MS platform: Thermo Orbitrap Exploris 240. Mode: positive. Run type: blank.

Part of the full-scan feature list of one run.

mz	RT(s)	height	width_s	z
252.144	947	6.3e3	46	-
216.122	947	6.1e3	11	-
157.080	947	5.4e3	16	-
305.157	949	6.7e4	157	-
349.183	949	1.3e4	173	-
175.096	949	7.6e3	81	-
309.189	949	6.0e3	81	-
213.148	949	5.4e3	24	-
195.128	951	4.8e4	246	-
239.157	951	3.4e4	301	-
482.871	951	1.5e4	55	-
562.838	951	8.7e3	38	-
237.979	951	8.6e3	60	-
346.910	951	8.1e3	43	-
234.097	951	6.9e3	97	-
283.185	951	6.9e3	57	-
458.900	951	6.2e3	16	-
181.085	951	6.1e3	52	-
253.227	951	6.1e3	76	-
421.335	951	5.7e3	9	-
120.966	952	5.2e4	134	-
420.897	952	1.6e4	81	-
442.879	952	1.2e4	47	-
386.949	952	8.1e3	57	-
180.086	952	6.8e3	45	-
213.112	952	6.6e3	37	-
188.091	952	6.2e3	19	-
332.189	952	6.1e3	28	-
358.876	954	2.3e4	37	-
508.003	954	8.1e3	107	-
564.798	954	7.5e3	40	-
378.850	954	6.6e3	14	-
280.964	955	9.9e4	64	-
302.946	955	5.0e4	46	-
239.142	955	3.7e4	58	-
336.894	955	2.2e4	33	-
362.913	955	1.7e4	58	-
418.842	955	1.4e4	46	-
283.167	955	1.3e4	185	-
209.138	955	8.4e3	335	-
